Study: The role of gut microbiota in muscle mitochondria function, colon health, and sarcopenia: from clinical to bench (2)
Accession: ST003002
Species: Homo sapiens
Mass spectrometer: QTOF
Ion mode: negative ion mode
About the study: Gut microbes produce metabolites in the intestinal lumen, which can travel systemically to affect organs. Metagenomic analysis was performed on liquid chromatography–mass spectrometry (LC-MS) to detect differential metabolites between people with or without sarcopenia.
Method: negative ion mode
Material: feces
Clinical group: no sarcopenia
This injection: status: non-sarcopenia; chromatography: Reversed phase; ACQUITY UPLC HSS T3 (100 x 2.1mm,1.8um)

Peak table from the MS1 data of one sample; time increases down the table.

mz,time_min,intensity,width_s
551.303,6.64,7.7e2,12
319.165,6.64,2.8e2,3
611.343,6.65,4.3e2,7
399.184,6.66,6.1e2,6
405.263,6.66,5.3e2,3
649.393,6.66,3.6e2,2
393.227,6.67,2.6e2,5
634.888,6.67,2.3e2,2
255.159,6.68,5.1e2,14
172.884,6.68,4.0e2,36
473.302,6.68,1.4e3,3
567.297,6.68,1.1e3,11
500.321,6.68,6.3e2,3
555.332,6.69,2.8e2,5
499.916,6.69,2.8e2,5
396.215,6.70,1.2e3,3
407.279,6.70,5.1e2,3
326.014,6.71,3.0e2,3
417.321,6.72,9.8e2,81
243.160,6.72,7.8e2,4
625.357,6.73,5.4e2,5
101.003,6.73,3.1e2,4
258.819,6.73,3.5e2,8
495.330,6.73,3.4e2,17
529.866,6.73,3.1e2,11
211.946,6.74,6.8e2,41
201.025,6.77,5.7e2,49
270.974,6.77,3.7e2,8
197.905,6.78,8.5e2,42
218.876,6.78,5.7e2,42
158.939,6.78,3.1e2,6
441.284,6.78,2.9e2,5
216.169,6.78,2.6e2,3
498.288,6.78,1.4e3,4
463.305,6.78,4.7e2,4
138.019,6.78,2.8e2,3
198.907,6.79,6.3e2,52
981.013,6.79,2.7e2,3
245.895,6.81,9.3e2,22
194.956,6.81,3.1e2,10
210.949,6.82,6.7e2,49
211.000,6.82,4.7e2,93
357.173,6.83,1.4e3,9
259.191,6.83,5.0e2,6
387.969,6.85,6.2e2,3
256.822,6.85,2.8e2,6
258.819,6.85,2.7e2,4
183.139,6.86,1.2e3,4
118.919,6.86,1.2e3,33
393.276,6.86,5.0e2,58
389.966,6.86,4.7e2,2
393.228,6.86,4.4e2,9
520.909,6.86,4.0e2,52
506.310,6.87,9.4e2,4
329.233,6.87,4.0e2,2
451.061,6.87,3.5e2,2
173.012,6.87,3.4e2,3
391.211,6.87,3.2e2,3
370.259,6.88,1.2e3,5
241.793,6.88,4.8e2,37
634.888,6.88,2.5e2,6
443.255,6.89,7.2e2,3
335.185,6.90,6.3e2,3
170.887,6.90,5.7e2,55
368.189,6.90,5.6e2,10
470.275,6.90,4.7e2,3
437.289,6.90,3.4e2,2
311.185,6.91,6.7e2,3
470.229,6.91,3.7e2,8
187.133,6.92,5.8e2,4
491.299,6.92,3.7e2,9
243.791,6.92,3.6e2,10
479.300,6.93,6.1e2,4
391.284,6.93,4.1e2,7
155.108,6.94,4.2e2,2
117.020,6.95,4.1e2,65
377.198,6.95,2.5e2,3
557.221,6.96,8.0e2,8
943.488,6.97,1.3e3,4
465.320,6.97,6.9e2,4
569.208,6.98,7.3e2,6
377.233,6.98,5.5e2,3
937.567,6.98,4.7e2,2
467.298,6.98,4.1e2,35
303.217,6.98,3.6e2,4
509.192,6.98,7.1e2,9
591.190,6.98,6.4e2,7
635.177,6.98,3.8e2,6
718.355,6.98,3.4e2,3
315.125,6.98,3.3e2,12
707.865,6.98,3.1e2,2
572.184,6.99,7.2e2,7
399.220,7.00,1.2e3,4
389.268,7.00,7.1e2,5
351.086,7.00,4.7e2,3
492.331,7.01,3.0e2,2
243.791,7.02,3.1e2,3
361.189,7.03,5.0e2,6
381.171,7.03,3.6e2,6
405.263,7.03,3.5e2,2
